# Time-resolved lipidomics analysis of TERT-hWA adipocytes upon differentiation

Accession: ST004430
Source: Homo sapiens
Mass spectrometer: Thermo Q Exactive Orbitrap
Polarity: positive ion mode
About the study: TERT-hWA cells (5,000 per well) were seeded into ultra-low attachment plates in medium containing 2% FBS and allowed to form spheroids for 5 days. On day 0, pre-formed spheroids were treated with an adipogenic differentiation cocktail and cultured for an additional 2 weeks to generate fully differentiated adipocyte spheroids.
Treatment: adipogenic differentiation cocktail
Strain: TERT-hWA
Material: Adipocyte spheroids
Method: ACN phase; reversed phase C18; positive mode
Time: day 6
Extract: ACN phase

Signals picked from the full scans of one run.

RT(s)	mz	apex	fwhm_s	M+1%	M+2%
1633	453.3986	9.7e4	866	-	-
1633	351.3304	8.8e4	1013	-	-
1633	531.4780	8.5e4	267	-	-
1633	562.5206	8.1e4	609	-	-
1633	468.8726	5.4e4	16	-	-
1636	584.4741	1.6e5	1005	-	-
1636	470.2464	1.1e5	575	-	-
1636	304.2124	6.2e4	80	-	-
1636	536.8035	5.7e4	135	-	-
1636	322.2956	5.7e4	58	-	-
1639	374.3270	7.3e4	238	-	-
1639	407.2796	6.8e4	426	-	-
1639	355.1733	6.1e4	98	-	-
1639	334.2952	5.9e4	109	-	-
1639	833.2419	5.2e4	37	-	-
1639	360.2375	4.9e4	19	-	-
1641	289.9319	1.5e5	217	-	-
1641	257.1902	1.4e5	599	-	-
1641	281.1653	1.3e5	660	-	-
1641	364.2335	9.4e4	686	-	-
1641	538.1462	6.8e4	236	-	-
1641	353.2303	6.3e4	61	-	-
1641	272.2588	5.7e4	40	-	-
1641	326.2544	5.2e4	37	-	-
1641	290.2774	4.9e4	21	-	-
1644	261.2428	1.2e5	731	-	-
1644	290.1602	1.1e5	468	-	-
1644	270.2795	1.1e5	1005	-	-
1644	389.3464	8.5e4	460	-	-
1644	291.1940	5.0e4	29	-	-
1644	290.9526	4.8e4	34	-	-
1647	332.2067	1.3e5	699	-	-
1647	397.1840	8.6e4	766	-	-
1647	386.9190	6.8e4	188	-	-
1647	346.0320	5.5e4	45	-	-
1647	451.3619	5.1e4	19	-	-
1649	553.1985	8.5e4	1066	-	-
1649	359.8593	6.7e4	326	-	-
1649	476.4192	6.6e4	56	-	-
1649	415.8780	5.3e4	11	-	-
1649	278.1602	5.1e4	53	-	-
1652	422.2904	9.8e4	907	-	-
1652	306.1914	8.4e4	601	-	-
1652	264.9101	7.4e4	265	-	-
1652	332.8972	7.0e4	183	-	-
1652	626.2125	6.7e4	370	-	-
1652	364.1753	6.5e4	45	-	-
1652	378.3215	5.7e4	64	-	-
1652	353.1941	5.5e4	16	-	-
1652	369.2975	5.1e4	32	-	-
1652	384.3473	5.0e4	32	-	-
1652	287.1479	4.8e4	21	-	-
1652	323.1822	4.7e4	32	-	-
1654	362.2167	1.3e5	925	-	-
1654	299.2583	9.0e4	543	-	-
1654	305.1721	6.0e4	40	-	-
1657	260.1497	1.1e5	747	-	-
1657	332.8401	6.7e4	69	-	-
1657	291.8717	5.8e4	172	-	-
1660	479.3935	1.1e5	482	-	-
1660	456.8474	7.1e4	196	-	-
1660	377.2690	7.0e4	378	-	-
1660	302.1592	5.9e4	61	-	-
1660	285.2061	5.2e4	51	-	-
1662	324.2749	1.5e5	885	-	-
1662	368.2925	8.8e4	623	-	-
1662	288.2172	6.9e4	1634	-	-
1662	328.2486	5.8e4	66	-	-
1662	641.8382	4.8e4	32	-	-
1665	334.1863	1.6e5	604	-	-
1665	765.5785	1.2e5	545	-	-
1665	646.4599	7.7e4	119	-	-
1665	297.2792	7.4e4	371	-	-
1665	585.4499	6.5e4	347	-	-
1665	524.8347	6.3e4	21	-	-
1665	336.2383	5.9e4	130	-	-
1665	307.1895	5.2e4	35	-	-
1665	291.1567	5.2e4	61	-	-
1668	420.2601	7.9e4	628	-	-
1668	285.2427	7.9e4	819	-	-
1668	256.1549	5.3e4	64	-	-
1668	344.1858	5.0e4	16	-	-
1670	286.1653	6.7e4	66	-	-
1670	594.6025	6.2e4	111	-	-
1670	362.2275	6.0e4	125	-	-
1670	276.2619	5.6e4	77	-	-
1670	330.1913	5.1e4	19	-	-
1670	279.1434	4.9e4	32	-	-
1673	311.2947	6.4e4	77	-	-
1673	405.2641	6.3e4	50	-	-
1673	268.1992	5.2e4	64	-	-
1676	380.2799	1.4e5	543	-	-
1676	411.1728	1.2e5	580	-	-
1676	462.1471	8.6e4	172	-	-
1676	389.2686	5.1e4	19	-	-
1679	288.1808	1.3e5	1018	-	-
1679	320.2071	1.0e5	665	-	-
1679	381.3412	6.3e4	244	-	-
1679	536.8036	5.7e4	53	-	-
1681	276.8787	8.5e4	665	61	-
1681	258.1704	7.6e4	1093	-	-
1681	380.2284	7.0e4	164	-	-
1681	267.2686	5.6e4	93	-	-
1681	468.8726	4.9e4	32	-	-
1684	281.2477	1.5e5	835	-	-
1684	322.8687	7.1e4	146	-	-
1684	460.3063	6.6e4	29	-	-
1684	289.1777	6.4e4	72	-	-
1684	322.2956	6.1e4	53	-	-
1684	339.1784	5.9e4	154	-	-
1684	560.4236	5.6e4	109	-	-
1684	329.2110	4.9e4	40	-	-
1686	330.1701	1.0e5	572	-	-
1686	448.3508	7.3e4	570	-	-
1686	284.2223	5.3e4	72	-	-
1689	320.8716	9.5e4	241	-	-
1689	451.3618	5.9e4	13	-	-
1689	350.2179	5.8e4	64	-	-
1689	360.2375	5.7e4	35	-	-
1689	430.1262	5.5e4	24	-	-
1689	688.5213	5.3e4	43	-	-
1689	307.3043	5.2e4	37	-	-
1692	269.1749	1.2e5	737	-	-
1692	480.1585	7.8e4	742	-	-
1692	281.2109	5.6e4	77	-	-
1694	352.2339	6.3e4	270	-	-
1694	493.4451	6.3e4	111	-	-
1697	538.1642	7.0e4	283	-	-
1697	319.2845	6.4e4	233	-	-
1697	628.1941	5.9e4	64	-	-
1697	261.1312	5.9e4	96	-	-
1697	659.5144	5.2e4	27	-	-
1697	365.1938	4.9e4	24	-	-
1700	372.2171	5.2e4	24	-	-
1700	390.8563	4.8e4	19	-	-
1702	252.1890	1.2e5	869	-	-
1702	347.8905	8.1e4	196	-	-
1702	295.1899	6.6e4	220	-	-
1702	258.2068	5.5e4	93	-	-
1705	433.3318	1.3e5	474	-	-
1705	278.1602	6.2e4	45	-	-
1708	271.2271	7.6e4	695	-	-
1708	344.0352	5.7e4	58	-	-
1708	305.2455	5.3e4	16	-	-
1713	260.1860	1.5e5	742	-	-
1713	277.1780	7.3e4	1048	-	-
1716	400.2335	1.0e5	699	-	-
1716	563.8220	5.9e4	24	-	-
1716	409.9183	5.8e4	19	-	-
1718	262.1653	1.3e5	952	-	-
1718	427.8471	7.4e4	697	-	-
1718	388.8595	7.1e4	212	-	-
1718	367.2103	6.2e4	148	-	-
1718	353.1940	5.5e4	64	-	-
1721	265.1801	1.2e5	553	-	-
1721	317.3054	9.9e4	824	-	-
1721	330.1914	5.9e4	50	-	-
1721	323.1821	5.5e4	40	-	-
1721	289.1776	5.4e4	69	-	-
1721	297.2056	4.9e4	16	-	-
1724	356.2794	1.5e5	737	-	-
1724	295.1156	1.2e5	620	-	-
1724	405.2640	5.0e4	21	-	-
1726	450.3584	1.4e5	668	-	-
1726	251.2006	1.4e5	715	-	-
1726	283.1903	8.1e4	869	-	-
1726	399.2003	7.2e4	617	-	-
1726	585.4775	5.9e4	37	-	-
1726	463.1315	5.7e4	45	-	-
1726	305.1722	5.3e4	35	-	-
1729	285.9649	1.1e5	368	-	-
1729	555.1773	6.1e4	103	-	-
1729	273.1390	6.1e4	111	-	-
1729	280.1756	5.4e4	24	-	-
1729	304.2124	4.9e4	16	-	-
1732	272.1496	1.6e5	686	-	-
1732	348.2021	7.1e4	384	-	-
1732	290.9526	5.9e4	85	-	-
1732	286.2743	5.1e4	16	-	-
1734	260.1941	8.9e4	718	-	-
1734	321.2406	7.9e4	543	-	-
1734	326.2544	6.2e4	199	-	-
1734	493.8947	5.0e4	29	-	-
1737	305.2524	1.2e5	458	-	-
1739	284.3315	6.0e4	19	-	-
1739	353.2303	5.2e4	56	-	-
1739	483.8655	4.6e4	16	-	-
1742	277.1417	1.2e5	506	-	-
1742	320.2435	9.3e4	713	-	-
1742	371.1015	5.8e4	42	-	-
1742	332.8402	5.4e4	24	-	-
1745	251.1264	1.4e5	752	-	-
1745	392.2288	7.2e4	463	-	-
1745	285.2062	5.0e4	24	-	-
1747	295.2269	1.1e5	644	-	-
1747	402.8248	7.9e4	689	-	-
1747	311.2206	7.6e4	946	-	-
1747	301.9884	7.3e4	188	-	-
1747	334.8373	5.8e4	58	-	-
1747	336.2383	5.3e4	48	-	-
1750	349.2372	6.7e4	397	-	-
1750	470.8125	6.6e4	665	-	-
1750	456.2304	6.0e4	167	-	-
1750	360.2379	5.2e4	34	-	-
1753	276.1809	7.3e4	853	-	-
1753	283.1755	7.0e4	495	-	-
1753	832.2415	6.1e4	148	-	-
1753	628.1939	5.3e4	50	-	-
1753	341.2669	5.0e4	32	-	-
1755	555.4665	6.1e4	56	-	-
1755	563.8222	4.7e4	18	-	-
1758	344.1048	1.3e5	1316	-	-
1758	365.3461	4.7e4	24	-	-
1758	300.2538	4.7e4	40	-	-
1761	399.2500	6.8e4	1123	-	-
1761	367.2104	5.8e4	21	-	-
1761	257.2115	5.1e4	19	-	-
1761	287.1476	4.6e4	34	-	-
1763	267.2320	7.8e4	588	-	-
1763	355.2818	7.6e4	85	-	-
1763	292.1757	6.4e4	98	-	-
1763	709.8263	5.3e4	24	-	-
1763	365.1937	4.6e4	37	-	-
1766	402.3582	5.6e4	42	-	-
1766	300.1138	5.2e4	40	-	-
1769	476.4191	7.3e4	82	-	-
1769	495.8345	7.1e4	471	-	-
1769	286.1653	5.4e4	71	-	-
1771	262.0507	1.5e5	357	-	-
1771	297.1313	1.2e5	726	-	-
1771	367.1732	1.0e5	715	-	-
1771	252.0507	7.0e4	439	-	-
1771	257.1749	6.8e4	347	-	-
1771	276.2618	5.2e4	32	-	-
1771	304.2124	5.1e4	45	-	-
1774	469.3935	9.7e4	763	-	-
1774	273.1391	6.5e4	24	-	-
1774	439.8726	6.3e4	50	-	-
1774	463.1315	5.5e4	16	-	-
1777	271.1897	8.6e4	866	-	-
1777	400.8847	7.2e4	320	-	-
1777	353.1941	6.1e4	50	-	-
1777	286.2744	5.4e4	34	-	-
1777	302.1594	5.1e4	45	-	-
1779	305.2455	6.9e4	100	-	-
1779	336.2384	6.0e4	13	-	-
1779	307.3042	5.0e4	24	-	-
1782	253.1206	6.5e4	13	-	-
1782	281.2110	5.7e4	71	-	-
1784	477.9061	5.7e4	32	-	-
1784	269.0746	5.7e4	119	-	-
1787	332.9994	1.1e5	593	-	-
1787	333.3001	1.1e5	744	-	-
1787	478.1789	9.5e4	715	-	-
1787	274.1886	7.3e4	601	-	-
1787	298.2459	7.0e4	644	-	-
1787	371.8852	5.4e4	77	-	-
1790	268.1992	5.8e4	34	-	-
1790	322.2955	5.3e4	13	-	-
1790	281.0999	5.0e4	19	-	-
1792	672.5261	7.0e4	448	-	-
1792	477.3333	5.9e4	79	-	-
1792	563.8224	5.6e4	37	-	-
1792	493.8947	4.8e4	21	-	-
1795	524.8348	6.5e4	45	-	-
1795	463.1313	6.1e4	26	-	-
1798	286.2016	7.7e4	278	-	-
1798	332.8972	7.4e4	124	-	-
1798	355.1733	7.1e4	283	-	-
1798	441.2107	7.0e4	272	-	-
1798	774.2742	6.8e4	138	-	-
1798	306.2427	5.9e4	116	-	-
1800	395.3565	1.4e5	843	-	-
1800	293.2100	8.3e4	747	-	-
1800	416.3742	6.5e4	13	-	-
1800	560.4241	5.8e4	24	-	-
1800	408.3327	4.9e4	26	-	-
1800	291.8717	4.4e4	24	-	-
1803	497.3980	7.8e4	355	-	-
1803	316.2121	7.6e4	628	-	-
1803	585.4771	6.4e4	79	-	-
1803	628.1937	5.5e4	29	-	-
1806	284.9935	1.4e5	652	-	-
1806	306.9435	1.3e5	370	-	-
1806	554.1767	1.3e5	909	-	-
1806	257.2114	6.2e4	34	-	-
1806	353.1937	5.7e4	13	-	-
1806	307.1521	5.5e4	95	-	-
1806	688.5218	5.2e4	21	-	-
1806	400.2492	4.9e4	24	-	-
1808	290.2775	5.4e4	61	-	-
1811	344.0352	6.1e4	111	-	-
1813	376.2334	9.5e4	739	-	-
1813	377.3267	8.0e4	503	-	-
1813	289.1776	6.2e4	111	-	-
1813	538.8005	5.6e4	116	-	-
1816	274.8817	1.2e5	883	-	-
1816	311.2947	5.6e4	29	-	-
1816	365.1938	5.1e4	53	-	-
1819	314.1963	1.5e5	731	-	-
1821	672.5264	6.7e4	13	-	-
1821	498.4008	6.3e4	100	-	-
1821	267.2687	6.0e4	177	-	-
1821	369.2975	5.5e4	21	-	-
1821	280.1757	4.9e4	29	-	-
1824	429.2616	1.3e5	954	-	-
1824	322.2956	5.9e4	24	-	-
1824	272.2588	5.7e4	175	-	-
1824	563.8222	5.7e4	16	-	-
1824	256.1549	5.4e4	19	-	-
1827	295.1899	7.0e4	227	-	-
1827	339.1785	6.4e4	119	-	-
1827	468.8728	5.7e4	66	-	-
1827	292.1757	5.3e4	40	-	-
1827	334.2952	5.0e4	19	-	-
1829	265.1421	9.5e4	758	-	-
1829	315.1499	7.9e4	678	-	-
1829	531.4780	7.6e4	145	-	-
1829	285.1693	7.5e4	675	-	-
1829	374.3269	5.9e4	153	-	-
1829	347.8905	5.8e4	40	-	-
1829	357.2038	5.3e4	56	-	-
1829	405.2640	5.3e4	61	-	-
1829	297.2055	5.2e4	29	-	-
1832	253.2164	9.4e4	745	-	-
1832	462.1471	7.9e4	166	-	-
1832	381.3414	7.2e4	42	-	-
1832	372.0662	5.9e4	48	-	-
1832	416.3741	5.9e4	55	-	-
1832	286.2743	5.7e4	37	-	-
1832	555.1775	5.5e4	34	-	-
1832	286.1653	5.3e4	34	-	-
1835	534.8634	1.4e5	408	-	-
1835	369.1890	1.1e5	882	-	-
1835	338.2322	1.0e5	453	-	-
1835	351.1782	6.9e4	143	-	-
1835	646.4599	6.6e4	214	-	-
1835	456.2304	6.5e4	111	-	-
1835	367.2101	6.2e4	90	-	-
1835	268.1992	5.8e4	26	-	-
1837	253.1419	1.3e5	821	-	-
1837	251.1635	1.1e5	768	-	-
1840	344.8661	1.4e5	1013	-	-
1840	378.3215	5.9e4	16	-	-
1840	748.8546	5.8e4	16	-	-
1840	369.2972	4.9e4	16	-	-
1843	313.2739	1.2e5	665	-	-
1843	305.1722	6.5e4	103	-	-
1843	478.9274	5.9e4	135	-	-
1843	290.9526	5.7e4	87	-	-
1845	309.1313	9.8e4	798	-	-
1845	278.2693	7.9e4	933	-	-
1848	536.8036	6.2e4	32	-	-
1851	702.5371	7.3e4	434	-	-
1853	325.1627	1.3e5	776	-	-
1853	311.1844	9.0e4	689	-	-
1853	309.2839	7.4e4	378	-	-
1853	374.0634	5.9e4	98	-	-
1853	381.3413	5.7e4	11	-	-
1856	286.9076	1.1e5	320	-	-
1856	341.1945	7.7e4	676	-	-
1856	425.9069	7.4e4	368	-	-
1856	353.1939	7.1e4	132	-	-
1856	273.1390	4.5e4	24	-	-
1858	428.1994	1.5e5	782	-	-
1858	330.1910	5.6e4	24	-	-
1858	341.2672	5.2e4	13	-	-
1861	658.5109	1.5e5	856	38	-
1861	464.2935	8.7e4	620	-	-
1861	279.1210	7.4e4	931	-	-
1861	304.2124	5.9e4	63	-	-
1861	410.9404	5.3e4	34	-	-
1861	322.2955	4.9e4	21	-	-
1864	498.4007	6.2e4	111	-	-
1864	538.1462	6.1e4	122	-	-
1864	455.2257	4.9e4	13	-	-
1866	371.8851	5.0e4	21	-	-
1869	281.1364	1.0e5	811	-	-
1869	309.1677	9.7e4	808	-	-
1869	305.2455	7.5e4	69	-	-
1869	774.2740	6.0e4	55	-	-
1869	439.8725	5.9e4	21	-	-
1872	267.1580	1.3e5	896	-	-
1872	255.1958	1.2e5	976	-	-
1872	381.1890	9.7e4	739	-	-
1872	383.1688	8.7e4	832	-	-
1872	348.2021	6.9e4	92	-	-
1872	257.2114	6.2e4	50	-	-
1872	752.7917	6.0e4	34	-	-
1872	585.4758	5.4e4	18	-	-
1872	264.9101	4.7e4	29	-	-
1874	557.4460	7.9e4	984	-	-
1874	613.1840	6.7e4	180	-	-
1874	328.2485	5.9e4	103	-	-
1874	555.1776	5.7e4	24	-	-
1874	280.1756	5.2e4	26	-	-
1874	281.2110	4.8e4	48	-	-
1877	283.1156	1.2e5	742	-	-
1877	331.2235	1.0e5	883	-	-
1877	337.2351	9.6e4	774	-	-
